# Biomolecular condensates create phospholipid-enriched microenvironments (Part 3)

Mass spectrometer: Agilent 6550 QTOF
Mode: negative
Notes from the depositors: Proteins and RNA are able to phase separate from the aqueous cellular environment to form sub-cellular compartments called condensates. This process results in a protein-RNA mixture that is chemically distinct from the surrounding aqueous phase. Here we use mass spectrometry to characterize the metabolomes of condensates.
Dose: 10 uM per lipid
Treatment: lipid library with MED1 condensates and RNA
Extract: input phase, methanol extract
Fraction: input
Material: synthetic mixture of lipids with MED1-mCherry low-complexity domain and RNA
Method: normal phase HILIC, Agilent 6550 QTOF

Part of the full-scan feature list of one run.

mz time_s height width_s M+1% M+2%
376.024 541 1.0e4 23 - -
141.067 541 9.6e3 14 - -
405.019 541 9.3e3 19 - -
215.063 541 8.6e3 16 - -
170.011 541 8.2e3 21 - -
617.051 541 7.8e3 9 - -
372.020 541 7.7e3 7 - -
709.089 541 7.3e3 15 - -
289.252 541 6.6e3 9 - -
185.057 542 2.4e4 17 - -
183.003 542 1.2e4 9 - -
702.012 542 1.2e4 11 - -
404.023 542 8.4e3 15 - -
123.044 542 8.2e3 15 - -
381.012 542 7.6e3 14 - -
457.015 542 7.6e3 17 - -
206.015 542 7.3e3 8 - -
449.018 543 1.5e4 24 - -
303.000 543 1.4e4 6 - -
156.928 543 1.3e4 19 - -
166.016 543 9.3e3 14 - -
722.997 543 8.6e3 8 - -
181.026 543 8.6e3 12 - -
420.039 543 7.8e3 9 - -
437.016 543 7.4e3 14 - -
281.001 543 7.3e3 8 - -
761.048 543 7.0e3 4 - -
703.006 544 2.3e4 10 42 69
467.019 544 1.9e4 23 45 -
388.026 544 9.5e3 22 - -
225.146 544 8.6e3 20 - -
330.894 544 8.3e3 20 - -
339.012 544 8.1e3 20 - -
297.009 544 8.1e3 13 - -
701.008 545 2.5e4 10 - -
296.922 545 2.2e4 21 - -
370.007 545 1.4e4 9 - -
376.991 545 1.1e4 5 - -
393.015 545 1.0e4 23 - -
207.007 545 9.7e3 21 - -
